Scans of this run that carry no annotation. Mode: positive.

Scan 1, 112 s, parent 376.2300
strong (>30%): 359.2296 341.1368 157.1057 99.0204
medium (5-30%): 358.3466 357.3748 331.2505 316.1651 313.1856 301.0155 299.1767 246.2595 169.1010 141.1059 125.0882 123.1006 115.1553 113.0432 111.1205 101.1301 97.0344
weak (<5%): 243.0778 181.1355 171.0532 153.1386 137.1215 127.0777 109.1150

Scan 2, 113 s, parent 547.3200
strong (>30%): 530.3632 529.3981 528.6772 512.3746 487.2018 417.3283
medium (5-30%): 538.5841 515.3705 511.4483 503.3316 501.3880 489.2163 485.4254 484.4043 471.4121 470.3756 459.3417 458.3827 449.1490 443.3194 373.2591 361.4445 343.1525 341.1834 277.2415 269.1229 263.2022 181.1087

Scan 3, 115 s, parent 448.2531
strong (>30%): 431.1961 413.0428 318.1976 169.0872
medium (5-30%): 430.3354 429.2251 403.2303 397.2354 388.2229 385.1889 381.2196 371.2470 301.1345 204.1455 187.0865 181.1795 157.0871 141.0896 139.1472 125.0642 123.0896 115.1428 113.1112 111.0561 109.1353 101.0952 99.0277 97.1062

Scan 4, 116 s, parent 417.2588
strong (>30%): 401.2165
medium (5-30%): 400.3312 383.2788 373.3180 355.3481 341.2600 288.2223 157.0695 113.1396 111.1120 99.1329 97.0974
weak (<5%): 399.3705 367.3128 358.3223 320.1423 271.2329 227.0299 183.2017 181.2130 171.1256 169.1548 155.1076 153.2020 141.0836 139.1472 127.0858 115.0865

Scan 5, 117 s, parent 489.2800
strong (>30%): 480.8937 472.2414 471.3131
medium (5-30%): 470.4453 454.2606 453.3275 445.2715 443.5012 431.1978 429.1502 427.4125 426.3374 425.3385 415.2536 412.2506 401.2417 391.1734 385.3008 369.1508 359.2367 329.2658 327.1994 317.1905 299.1355 267.0061 213.1486 209.0915 123.0327

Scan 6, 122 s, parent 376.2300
strong (>30%): 359.2069 341.1792 157.0514 99.0406
medium (5-30%): 358.3513 331.2717 313.1533 299.2421 246.2321 183.1437 171.1528 169.0796 141.1143 123.1006 115.1171 113.0191 111.1485 109.1217 97.1142
weak (<5%): 325.1588 301.1698 229.1866 215.1715 195.1287 153.1662 137.1547 127.0943 125.1378

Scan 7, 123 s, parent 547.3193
strong (>30%): 530.4270 529.4739 528.6799 417.3155
medium (5-30%): 538.6696 515.5184 512.3460 503.3864 501.4617 489.4087 487.4740 471.4145 470.3734 459.3884 453.4824 449.0955 447.2349 443.3483 433.3236 429.3207 427.3244 415.3129 357.2583 343.2310 329.2507 265.2063 245.1111 169.1387

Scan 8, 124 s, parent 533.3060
strong (>30%): 524.7834 516.2382 515.2726 403.2985
medium (5-30%): 522.0382 498.3293 497.0436 489.3386 488.5444 487.4010 475.2358 473.2722 470.4379 459.2723 456.1595 445.3624 435.1186 433.1917 413.3297 387.2343 345.1105 343.2711 329.2908 289.1039 255.1230 253.1759 210.9653 123.0536

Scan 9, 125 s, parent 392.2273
strong (>30%): 375.2290 374.2776 357.2094
medium (5-30%): 373.3132 356.4286 334.2274 333.2178 332.3387 329.2773 280.2384 262.1845 171.1025 169.1938 167.0916 157.0760 149.0826 141.1650 139.1331 127.1234 125.0699 123.1395 115.1346 113.0779 111.0861 109.1455 101.1228 99.0766 97.1046

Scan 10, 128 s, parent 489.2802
strong (>30%): 480.7541 472.2449 471.3544
medium (5-30%): 470.4267 454.3105 453.4137 444.3737 443.2715 438.2710 431.3896 429.2449 426.2686 425.3316 415.1816 401.3794 394.2961 391.1020 389.3760 359.2837 345.3239 329.2402 303.1660 289.2185 285.1817 283.2060 245.2137 211.1198 123.0665

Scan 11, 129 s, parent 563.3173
strong (>30%): 554.1409 546.3127 545.3992
medium (5-30%): 554.9505 544.4896 528.2986 527.0601 517.4596 505.4034 503.5305 502.6556 501.3892 487.4468 486.3699 481.0438 475.4028 465.2969 459.1389 449.2038 443.2873 442.3800 433.2961 419.2824 389.3159 375.3260 363.2446 359.3079 302.9076

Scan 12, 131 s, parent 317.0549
strong (>30%): 299.1106 289.0234 271.0766
medium (5-30%): 300.1143 257.0819
weak (<5%): 282.0600 281.1264 275.2072 272.3082 261.2633 259.1730 239.2518 209.2354 189.1840 123.1409

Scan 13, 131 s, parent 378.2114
strong (>30%): 369.4031 361.1799 360.2339 157.1313 115.1483 99.1040
medium (5-30%): 359.3328 355.0443 343.1687 333.0906 331.8528 315.2961 311.2070 290.1577 248.1664 231.1872 159.1189 153.1411 142.1441 141.1256 137.1198 131.1020 125.1386 123.1251 113.1093 111.0678 101.1315 97.1085

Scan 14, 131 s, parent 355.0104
strong (>30%): 337.2116 309.0571 295.1213 293.0328
medium (5-30%): 336.3376 319.3403 311.1242 297.2410 281.2928 267.2768 257.0671 255.2871 251.1932 247.1884 239.0920 223.0656 209.1656
weak (<5%): 338.2838 310.0851 294.1554 277.3330 253.2648 249.2124 237.1925 227.1773 175.2021 169.1965 125.0843

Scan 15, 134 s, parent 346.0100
strong (>30%): 302.0189 258.0291
medium (5-30%): 346.0086 243.0058 229.9978 214.0396 212.0238 199.0160 186.0446 186.0082 112.0992
weak (<5%): 230.0343 217.0266 183.9925 172.0289 168.0339

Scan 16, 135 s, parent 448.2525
strong (>30%): 431.2246
medium (5-30%): 430.2744 413.2197 403.0667 385.1712 371.1358 318.1919 169.0301 157.0913 123.1003 115.1060 113.1034 99.0603 97.0368
weak (<5%): 429.3625 397.2486 388.1854 381.2505 367.2841 243.1220 204.1719 187.1230 155.0667 141.1260 139.0431 125.1226 109.0277 101.1238

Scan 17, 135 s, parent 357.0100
strong (>30%): 339.1789 311.1025
medium (5-30%): 348.7821 347.9914 340.2622 338.1826 323.2531 321.2799 315.2408 312.0138 297.1943 294.8920 293.2740 283.2475 269.2198 257.1145 253.1079 239.2871 237.0283 209.1024 197.0775 195.0926 183.0407 181.1105 169.1867 123.1138 113.0986 109.1173

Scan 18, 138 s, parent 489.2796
strong (>30%): 480.8064 472.2986 471.3755
medium (5-30%): 454.3696 445.2320 444.3159 443.3086 429.3774 426.3308 401.3636 385.3189 368.0551 359.3021
weak (<5%): 481.4666 453.4017 431.2625 425.3420 412.3218 407.4046 383.2181 357.3190 329.3679 325.2815 299.1921 285.3158 283.1244 268.9599 255.1442

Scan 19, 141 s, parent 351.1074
strong (>30%): 333.2715
medium (5-30%): 334.2755 332.1557 319.1596 315.2461 309.2625 305.2910 293.3135 291.2621 277.2369 251.1799 237.1721 179.1271 123.1451
weak (<5%): 323.3115 301.2963 289.2133 287.2969 273.2462 269.2591 263.2738 261.2749 245.1476 233.0912 218.2406 171.1700 165.1381 151.1780

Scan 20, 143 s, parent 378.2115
strong (>30%): 361.2503 360.2892 157.0863 115.1473 113.1381 99.0706
medium (5-30%): 359.3927 350.1983 343.3296 342.4048 327.3109 321.9140 318.2668 315.2380 314.2571 291.1732 248.2012 231.0121 193.0706 155.1740 142.1550 141.0936 137.1630 131.1256 123.1526 111.1084 95.0915 85.1204

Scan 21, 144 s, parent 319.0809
strong (>30%): 302.1612 301.2072
medium (5-30%): 300.2163 291.1836 284.2038 283.2340 273.2279 261.2708 259.2790 255.1706 177.1736 158.0890 157.1294 151.1618 109.1271 99.1121 97.1183
weak (<5%): 277.2779 275.3400 207.2629 195.1843 191.1490 179.2264 163.1018 149.1833 137.1790 125.0610 101.1378

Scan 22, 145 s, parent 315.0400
strong (>30%): 315.0362
medium (5-30%): 283.0103
weak (<5%): 300.1105 297.1226 287.1388 285.0868 269.1279 255.1124 237.0492 227.1174 219.0389 189.0285 118.9866

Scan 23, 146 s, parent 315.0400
strong (>30%): 297.1618 287.1892 282.9994
medium (5-30%): 298.2079 296.2783 279.0982 269.2337 255.1854 219.1633 187.0918
weak (<5%): 300.2174 280.2607 251.1890 181.2217 169.2208

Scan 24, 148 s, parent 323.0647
strong (>30%): 305.1137 291.0622 245.0948 227.0534
medium (5-30%): 273.0472 197.0913
weak (<5%): 287.2942 277.2107 265.2675 263.2423

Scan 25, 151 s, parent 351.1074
strong (>30%): 333.1782 319.0872 291.0712
medium (5-30%): 334.1219 332.2720 315.2084 309.2256 305.2999 293.1818 292.2251 289.3257 277.2810 273.1358 263.2388 255.1727 251.1654 249.2153 237.1695 235.1247 210.9740 209.1358 197.1238 193.1698 191.1980 181.2236 177.2166 163.0877 123.0862

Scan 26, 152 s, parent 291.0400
strong (>30%): 259.0809 213.0276
medium (5-30%): 273.0954 165.0414
weak (<5%): 274.1067 231.0684 127.0070

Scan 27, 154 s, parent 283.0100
strong (>30%): 265.1628 177.0749 133.0678 89.0365
medium (5-30%): 247.1367 239.2161 237.1678 225.1691 223.1784 221.1494 209.0924 195.0585 123.1179
weak (<5%): 264.2500 255.3005 251.0752 241.2066 169.1144 165.1086 155.0349 153.1235 151.0598 139.0164 105.0401

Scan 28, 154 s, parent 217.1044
strong (>30%): 189.2425 176.1845 173.1265 158.1326 155.1302
medium (5-30%): 200.1520 182.1867 174.1745 171.1004 161.1163 157.1349 144.0933 139.0944 131.0453 121.1639 119.1297 111.1479 104.9853 99.1148
weak (<5%): 194.0144 142.1616 139.9329 85.0799 79.0168

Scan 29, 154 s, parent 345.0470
strong (>30%): 345.0467
medium (5-30%): 313.0209 262.9809 249.0494 219.0389 104.9920
weak (<5%): 267.0602 227.0675 189.0280 180.9779 148.9971 127.0153 118.9864

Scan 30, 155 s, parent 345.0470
strong (>30%): 345.0476 313.0020 262.9236
medium (5-30%): 328.2361 327.1921
weak (<5%): 285.1269 271.1801 249.0836 227.2588

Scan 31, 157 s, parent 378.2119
strong (>30%): 361.2618 360.3365 359.3855 343.1574 318.1131 290.2825 248.2096 157.0984 141.1058 123.0808 115.1043 111.1520 101.1026
medium (5-30%): 346.1983 320.1655 319.3150 317.3298 315.1564 289.2997 264.1482 231.0374 194.1221 155.0670 151.1400 142.1474 139.1682 113.1355 95.0980

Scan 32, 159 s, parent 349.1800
strong (>30%): 331.2420 317.2307 291.1640 289.1581 267.0241 261.1538 249.2034 235.0945
medium (5-30%): 332.2383 321.1841 313.2823 307.2604 305.1630 303.1689 287.2133 277.1913 275.1609 247.2371 233.1391 227.0951 221.1378 219.0363 209.1288 195.0598 193.0933 191.2014 163.1618 123.1528

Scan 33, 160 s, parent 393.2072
strong (>30%): 375.3269 335.2954 333.2008 311.1484 305.2238 293.1521 279.1250
medium (5-30%): 361.2541 349.2737 347.1794 331.3011 321.2360 319.2295 291.2463 277.1151 263.1050 251.1494 249.1818 239.1280 237.1726 235.1357 229.0796 223.1419 221.1970 209.1241 207.0778 205.1923 193.1396

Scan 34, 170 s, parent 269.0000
strong (>30%): 181.0834 104.9920
medium (5-30%): 186.9951 186.9118 155.0677 123.0413
weak (<5%): 251.1993 251.1283 251.0892 237.1103 223.1323 211.0940 209.1157 209.0779 195.0992 169.0844 165.0898 137.0578 123.0800

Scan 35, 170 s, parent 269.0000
strong (>30%): 251.1511 187.0328 181.0944
medium (5-30%): 252.0836 233.1786 223.2283 211.1119 209.1346 195.1834 169.0979 165.1574 155.0804 153.0829 137.1376 123.0775
weak (<5%): 237.0590 227.1974 210.1662 207.0986 205.2204 197.0915 191.1761 183.1371 163.1798 139.1570 127.1364 125.1585 111.1497

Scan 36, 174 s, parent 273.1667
strong (>30%): 256.1579 255.1981
medium (5-30%): 254.2694 245.2539 238.1541 237.2153 231.1425 229.1548 227.1710 217.2429 215.0058 213.0966 211.2468 199.1602 147.0924 136.9812 126.9873 123.0473
weak (<5%): 241.2502 209.1859 203.1585 189.2050 187.2201 177.1136 173.1465 171.1824 167.1224 113.0691

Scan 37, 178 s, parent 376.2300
strong (>30%): 359.1758 341.0920 156.9992 99.0235
medium (5-30%): 358.3156 316.1899 313.1626 299.1696 246.1695 171.1282 168.9891 141.0454 125.1188 123.1153 115.1514 113.0287 111.1019 97.0884
weak (<5%): 357.3450 332.3242 331.1332 325.2501 301.2460 185.1201 155.1154 153.1317 139.0260 101.0424

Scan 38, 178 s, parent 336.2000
strong (>30%): 319.1570 318.2256
medium (5-30%): 304.2589 301.1979 300.3100 294.2889 290.2648 278.2713 277.2701 276.2552 248.2983 222.1062 181.0838 177.9935 164.2108 163.1927 123.1547 113.0465 99.0418 97.0688 85.0520
weak (<5%): 285.2227 274.2920 273.2262 245.2480 220.1468 206.2595 138.1189

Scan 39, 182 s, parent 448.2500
strong (>30%): 431.2464 430.4050 413.2589 318.2972 169.0954
medium (5-30%): 429.3825 412.3705 403.0554 397.1820 388.3438 385.2151 371.3362 357.1822 204.2332 187.1577 157.1008 153.2023 141.0647 131.1239 125.1095 123.0747 115.0796 113.1348 111.1344 109.1495 101.0849 99.0966 97.0748

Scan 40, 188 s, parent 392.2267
strong (>30%): 375.2158 374.2895 357.2213 337.0369 99.0594
medium (5-30%): 373.2827 356.4203 347.2364 346.3432 341.3656 332.2972 329.1698 280.2505 279.2539 262.2611 169.1049 167.0771 157.1464 149.1189 143.1127 127.0488 125.0877 123.0693 115.1310 111.1423 109.1266 101.0630 97.0940

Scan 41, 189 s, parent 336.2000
strong (>30%): 319.1513 318.1744 277.1497
medium (5-30%): 301.1626 300.3307 294.1948 290.2167 278.2175 276.2863 262.2155 222.2010 169.1193 141.1209 131.0780 123.0926 115.1148 101.0933 99.0909 97.0265
weak (<5%): 291.2040 255.1387 248.1660 243.2348 233.2106 206.2416 189.1798 137.1425 125.1160

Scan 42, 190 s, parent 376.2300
strong (>30%): 359.2343 358.4422 341.2012 157.0692 99.0751
medium (5-30%): 331.2227 316.3070 299.2528 246.2327 171.1430 169.0323 123.0868 115.0781 113.0896 111.0642 101.0784 97.0618
weak (<5%): 325.3521 313.2533 288.2619 209.1774 183.1991 155.1772 151.1765 139.1301 127.0797 125.1583 109.0999

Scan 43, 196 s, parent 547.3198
strong (>30%): 530.2429 529.3466 417.2235
medium (5-30%): 528.5505 512.2233 511.3959 503.2533 501.4174 489.3259 487.2681 485.4065 473.3291 471.2823 459.1667 457.2225 449.0833 431.2647 416.4604 390.9842 359.3535 357.1410 343.1866 341.1981 327.1149 303.2364 285.0906 245.2280 177.0859

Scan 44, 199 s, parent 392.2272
strong (>30%): 375.1630 374.2566 357.1650 99.0166
medium (5-30%): 373.2705 356.2919 346.2599 341.1572 334.2293 332.2891 329.2625 279.1623 262.1396 171.1104 169.1100 167.1605 157.0688 153.0996 148.9761 141.0906 130.9959 127.0349 123.0970 115.0134 113.1308 109.1247 101.1057 97.0265

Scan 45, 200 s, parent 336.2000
strong (>30%): 319.1633 318.2089
medium (5-30%): 308.3436 301.2712 300.3238 294.2332 290.1510 278.2008 277.1907 276.1824 273.1481 248.2741 222.2101 179.2121 131.0286 123.1198 115.1510 113.0754 111.1431 98.9299 97.0409
weak (<5%): 292.3079 285.2033 274.3178 258.1932 169.1136 165.1278 137.1441

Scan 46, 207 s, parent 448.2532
strong (>30%): 431.2501 430.4412 413.2406 318.2647 169.0659
medium (5-30%): 429.3434 412.4875 403.3225 397.2608 388.3953 385.3253 381.2795 371.1241 301.2076 204.1818 157.0457 155.1420 151.0982 141.1841 139.0973 125.0786 123.1288 115.1369 113.0760 111.0866 109.0570 99.0458 97.0537

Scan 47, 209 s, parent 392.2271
strong (>30%): 375.1832 374.2516 357.2012 113.0434
medium (5-30%): 384.2903 373.3047 356.3025 347.1812 346.2375 332.2697 329.3221 315.1608 304.2541 262.1743 171.1089 169.2102 157.0783 148.9703 141.0601 127.1182 125.1067 123.1521 115.0779 111.1027 109.0403 101.1208 99.0645 97.0915

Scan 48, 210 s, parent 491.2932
strong (>30%): 475.2583 474.3876 457.3416 362.2079
medium (5-30%): 473.3778 456.4071 447.3139 441.4022 433.3675 432.3502 429.3779 425.3535 417.2623 415.2044 404.3213 318.2755 215.1259 213.1014 209.1476 169.1452 157.0856 141.0329 137.1109 127.1456 125.0648 123.0961 113.0731 111.0526

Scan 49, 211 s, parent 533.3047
strong (>30%): 524.8520 516.3433 515.3333 475.3680 473.2383 403.3281
medium (5-30%): 521.8229 514.5152 501.3310 498.3858 497.4595 489.3221 487.4276 471.3163 469.3153 457.2266 456.2784 445.1809 435.1600 419.3127 401.2993 360.3010 345.1966 343.2370 328.6571 267.1428 255.1093 123.1227

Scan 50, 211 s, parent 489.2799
strong (>30%): 439.8949 270.2963 262.9789 255.1183 212.1215 211.0953 209.0781 197.0779 185.1513 169.0841 131.1671 123.0798 123.0414 113.0595 111.0428 99.0439 94.9177

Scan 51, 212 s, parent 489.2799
strong (>30%): 480.9225 472.3052 471.3485
medium (5-30%): 470.2926 454.3569 453.2662 445.2687 431.2420 430.1271 429.2594 426.2541 425.3357 415.2270 413.3058 412.2214 407.2929 401.2101 389.2826 385.3802 359.1997 255.2095 211.1800 197.0820
weak (<5%): 447.2202 341.3605 269.2332 219.2237 123.1594

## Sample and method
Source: Homo sapiens
MS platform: LTQ Velos ETD
Study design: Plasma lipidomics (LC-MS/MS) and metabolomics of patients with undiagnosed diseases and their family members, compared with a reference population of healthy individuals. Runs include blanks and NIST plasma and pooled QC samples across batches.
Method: LC-MS/MS lipidomics, positive mode
Material: blood plasma
Study: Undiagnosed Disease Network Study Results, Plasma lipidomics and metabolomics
